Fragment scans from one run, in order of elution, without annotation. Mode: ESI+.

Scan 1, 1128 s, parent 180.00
52.9406,100 / 73.0283,59

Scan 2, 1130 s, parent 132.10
56.9413,5 / 61.9274,19 / 62.9284,100 / 73.0295,16 / 90.9034,56 / 90.9310,2 / 103.9566,35

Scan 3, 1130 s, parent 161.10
84.9610,21 / 133.0663,94 / 145.0736,16 / 146.0851,100 / 161.1040,34

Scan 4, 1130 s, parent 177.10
55.9340,8 / 57.9349,21 / 59.9310,15 / 65.0425,3 / 77.0352,7 / 93.0714,11 / 94.8980,98 / 98.9654,15 / 100.9536,23 / 100.9669,11 / 135.9281,100 / 149.0200,64 / 177.1001,10

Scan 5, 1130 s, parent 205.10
77.0390,16 / 84.9638,58 / 115.0578,39 / 123.0789,100 / 149.0258,44 / 187.1455,49

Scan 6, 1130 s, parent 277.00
56.9669,21 / 135.9266,33 / 189.0960,39 / 231.0861,100

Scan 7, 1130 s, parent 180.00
73.0241,33 / 108.0799,100 / 120.0775,84

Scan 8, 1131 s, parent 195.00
65.0434,8 / 77.0341,25 / 77.0417,11 / 89.0623,5 / 93.0673,7 / 95.0497,70 / 121.0296,100 / 121.0625,3 / 136.0406,9 / 149.0577,43 / 163.0737,13 / 163.0918,6 / 167.0708,40 / 167.0827,10 / 177.0907,7

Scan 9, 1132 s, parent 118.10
55.9352,14 / 58.0656,100 / 59.0730,36 / 59.9301,22 / 61.9279,11 / 71.9281,18 / 72.9364,46 / 76.9319,33

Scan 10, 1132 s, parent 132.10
56.9383,3 / 61.9261,4 / 62.9282,100 / 62.9800,5 / 71.9275,6 / 73.9353,3 / 89.9297,4 / 90.9026,45 / 102.9574,6 / 103.9548,49

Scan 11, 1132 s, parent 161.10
57.9334,56 / 72.9368,26 / 77.0416,18 / 84.9574,67 / 114.9558,61 / 116.0616,33 / 146.0791,100 / 146.0859,25

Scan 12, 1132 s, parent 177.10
57.9315,9 / 57.9390,4 / 59.9334,13 / 65.0429,9 / 91.0563,8 / 94.9006,69 / 100.9578,6 / 135.9270,100 / 149.0215,19 / 149.0336,3 / 159.0798,11

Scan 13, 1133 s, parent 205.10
123.0783,100 / 149.0276,42

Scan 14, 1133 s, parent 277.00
87.0413,28 / 89.0551,7 / 157.0718,19 / 161.0890,29 / 217.8573,100 / 231.0930,88 / 235.8397,23 / 259.1382,24

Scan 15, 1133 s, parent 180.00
73.0284,100

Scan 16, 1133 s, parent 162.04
58.9410,3 / 70.0679,16 / 72.0424,7 / 73.0277,100 / 88.0739,2 / 98.9536,5 / 99.9728,9 / 116.0727,58 / 144.0713,5 / 146.0996,5 / 147.1011,5

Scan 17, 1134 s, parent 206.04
164.9074,100

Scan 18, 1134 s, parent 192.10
105.9607,100

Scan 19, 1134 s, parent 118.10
55.9349,14 / 58.0651,100 / 59.0743,23 / 59.9300,17 / 61.9266,14 / 67.9346,4 / 71.9280,7 / 72.9364,18 / 76.9248,6 / 76.9340,12

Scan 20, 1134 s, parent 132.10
55.9371,4 / 62.9291,100 / 71.9292,3 / 72.9305,4 / 73.0278,4 / 73.9351,7 / 89.9308,13 / 90.9031,26 / 90.9135,7 / 102.9593,5 / 103.9547,37

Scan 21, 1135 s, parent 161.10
57.9356,19 / 77.0395,11 / 79.0552,22 / 84.9625,51 / 91.0521,35 / 119.9830,54 / 133.0663,100 / 143.0869,44 / 146.0783,60

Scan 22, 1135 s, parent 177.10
57.9319,7 / 59.9297,11 / 65.0384,11 / 91.0530,7 / 93.0373,2 / 94.8993,72 / 101.0590,7 / 118.0827,5 / 135.9249,100 / 149.0224,37

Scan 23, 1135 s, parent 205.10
66.0503,7 / 123.0789,100 / 149.0234,44

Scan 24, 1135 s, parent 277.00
56.9646,28 / 87.0436,23 / 96.9969,12 / 135.9294,100 / 173.0471,64

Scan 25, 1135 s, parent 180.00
137.9627,67 / 138.0896,100

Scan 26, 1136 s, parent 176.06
134.8914,100

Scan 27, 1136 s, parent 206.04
73.0283,100

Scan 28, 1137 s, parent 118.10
55.9358,12 / 57.9351,6 / 58.0655,100 / 58.9416,6 / 59.0723,38 / 59.9304,12 / 61.9285,24 / 67.9400,4 / 72.9360,18 / 76.9243,15 / 76.9345,28

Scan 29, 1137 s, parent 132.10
62.9290,100 / 73.9376,3 / 90.9011,35 / 103.9549,29

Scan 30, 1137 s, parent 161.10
65.0397,89 / 67.9312,23 / 73.9282,71 / 84.9564,38 / 91.0585,54 / 133.0640,32 / 146.0831,100

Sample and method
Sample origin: Mus musculus
Instrument: ABI Sciex 5600 TripleTOF
Treatment: untreated control
Material: serum
Genotype: wild type
Run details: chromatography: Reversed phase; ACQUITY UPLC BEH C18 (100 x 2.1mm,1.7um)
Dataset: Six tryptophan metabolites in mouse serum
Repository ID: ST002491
